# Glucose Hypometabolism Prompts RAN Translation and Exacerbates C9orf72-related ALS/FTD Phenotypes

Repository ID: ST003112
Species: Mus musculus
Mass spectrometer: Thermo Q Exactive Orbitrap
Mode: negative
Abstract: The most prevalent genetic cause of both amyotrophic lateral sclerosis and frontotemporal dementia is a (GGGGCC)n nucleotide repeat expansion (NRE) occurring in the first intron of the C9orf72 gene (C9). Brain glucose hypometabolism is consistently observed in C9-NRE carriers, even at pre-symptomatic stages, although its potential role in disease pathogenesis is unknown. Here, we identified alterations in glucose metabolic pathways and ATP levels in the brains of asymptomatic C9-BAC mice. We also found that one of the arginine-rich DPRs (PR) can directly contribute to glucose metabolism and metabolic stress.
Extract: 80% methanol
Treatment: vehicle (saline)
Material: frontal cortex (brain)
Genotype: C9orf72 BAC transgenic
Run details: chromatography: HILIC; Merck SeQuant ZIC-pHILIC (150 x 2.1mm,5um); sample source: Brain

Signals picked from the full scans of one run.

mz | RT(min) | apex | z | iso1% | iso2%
72.574 | 11.01 | 3.0e4 | - | - | -
167.046 | 11.01 | 2.3e4 | - | - | -
125.900 | 11.03 | 1.1e5 | - | - | -
154.027 | 11.03 | 1.1e5 | - | - | -
503.162 | 11.03 | 7.9e4 | - | - | -
675.122 | 11.03 | 7.7e4 | - | - | -
836.205 | 11.03 | 6.1e4 | - | - | -
142.917 | 11.03 | 5.9e4 | - | - | -
312.937 | 11.03 | 3.6e4 | - | - | -
158.046 | 11.03 | 3.6e4 | - | - | -
185.057 | 11.03 | 3.3e4 | - | - | -
152.071 | 11.03 | 3.1e4 | - | - | -
254.078 | 11.03 | 2.9e4 | - | - | -
99.045 | 11.03 | 2.7e4 | - | - | -
126.056 | 11.03 | 2.4e4 | - | - | -
161.035 | 11.03 | 2.2e4 | - | - | -
431.090 | 11.05 | 1.3e5 | 1 | 21 | -
333.049 | 11.05 | 5.0e4 | - | - | -
306.131 | 11.05 | 3.7e4 | - | - | -
199.170 | 11.05 | 2.7e4 | - | - | -
87.045 | 11.05 | 2.6e4 | - | - | -
129.030 | 11.05 | 2.3e4 | - | - | -
489.142 | 11.07 | 2.0e5 | 1 | 29 | -
496.088 | 11.07 | 1.6e5 | - | - | -
665.214 | 11.07 | 1.0e5 | 1 | 36 | -
127.897 | 11.07 | 4.3e4 | - | - | -
150.002 | 11.07 | 3.6e4 | - | - | -
303.083 | 11.07 | 3.5e4 | - | - | -
168.066 | 11.07 | 3.1e4 | - | - | -
239.140 | 11.07 | 3.1e4 | - | - | -
132.982 | 11.07 | 2.8e4 | - | - | -
202.072 | 11.07 | 2.8e4 | - | - | -
286.911 | 11.07 | 2.8e4 | - | - | -
169.062 | 11.07 | 2.7e4 | - | - | -
511.124 | 11.07 | 2.5e4 | - | - | -
404.054 | 11.07 | 2.3e4 | - | - | -
272.089 | 11.09 | 2.4e5 | 1 | 14 | -
498.103 | 11.09 | 1.9e5 | 1 | 20 | -
76.521 | 11.09 | 1.5e5 | - | - | -
796.226 | 11.09 | 1.0e5 | 1 | 40 | -
125.900 | 11.09 | 9.7e4 | - | - | -
154.087 | 11.09 | 5.7e4 | - | - | -
367.989 | 11.09 | 4.1e4 | - | - | -
325.077 | 11.09 | 4.0e4 | - | - | -
347.025 | 11.09 | 3.7e4 | - | - | -
89.047 | 11.09 | 3.4e4 | - | - | -
89.002 | 11.09 | 2.9e4 | - | - | -
232.924 | 11.09 | 2.8e4 | - | - | -
150.019 | 11.09 | 2.6e4 | - | - | -
180.030 | 11.09 | 2.3e4 | - | - | -
635.142 | 11.11 | 2.7e5 | 1 | 27 | -
99.006 | 11.11 | 2.0e5 | - | - | -
288.066 | 11.11 | 9.0e4 | - | - | -
324.093 | 11.11 | 6.7e4 | - | - | -
344.032 | 11.11 | 5.3e4 | - | - | -
304.061 | 11.11 | 5.2e4 | - | - | -
173.045 | 11.11 | 5.0e4 | - | - | -
920.243 | 11.11 | 4.4e4 | - | - | -
516.113 | 11.11 | 3.8e4 | - | - | -
369.986 | 11.11 | 3.2e4 | - | - | -
256.991 | 11.11 | 3.1e4 | - | - | -
128.046 | 11.11 | 2.7e4 | - | - | -
113.061 | 11.11 | 2.6e4 | - | - | -
185.118 | 11.11 | 2.5e4 | - | - | -
112.023 | 11.11 | 2.4e4 | - | - | -
818.207 | 11.11 | 2.3e4 | - | - | -
410.050 | 11.11 | 2.3e4 | - | - | -
119.069 | 11.11 | 2.0e4 | - | - | -
306.091 | 11.13 | 2.0e5 | - | - | -
561.166 | 11.13 | 5.0e4 | - | - | -
942.224 | 11.13 | 4.1e4 | - | - | -
173.957 | 11.13 | 3.0e4 | - | - | -
138.056 | 11.13 | 2.6e4 | - | - | -
382.135 | 11.13 | 2.3e4 | - | - | -
185.082 | 11.15 | 4.7e4 | - | - | -
211.001 | 11.17 | 1.7e5 | - | - | -
481.100 | 11.17 | 1.6e5 | - | - | -
124.004 | 11.17 | 6.8e4 | - | - | -
193.014 | 11.17 | 6.5e4 | - | - | -
212.998 | 11.17 | 5.4e4 | - | - | -
368.065 | 11.17 | 4.0e4 | - | - | -
470.061 | 11.17 | 3.0e4 | - | - | -
135.050 | 11.17 | 2.7e4 | - | - | -
122.025 | 11.19 | 1.8e5 | - | - | -
299.038 | 11.19 | 1.6e5 | - | - | -
280.103 | 11.19 | 8.1e4 | - | - | -
296.942 | 11.19 | 6.2e4 | - | - | -
369.056 | 11.19 | 6.2e4 | - | - | -
101.061 | 11.19 | 5.7e4 | - | - | -
657.124 | 11.19 | 3.7e4 | - | - | -
382.063 | 11.19 | 3.5e4 | - | - | -
356.975 | 11.21 | 2.1e5 | - | - | -
188.056 | 11.21 | 6.3e4 | - | - | -
497.093 | 11.21 | 5.9e4 | - | - | -
329.112 | 11.23 | 1.3e5 | - | - | -
475.111 | 11.23 | 1.0e5 | - | - | -
504.090 | 11.25 | 2.1e5 | - | - | -
436.023 | 11.25 | 1.6e5 | - | - | -
175.041 | 11.25 | 1.5e5 | - | - | -
374.053 | 11.25 | 1.4e5 | - | - | -
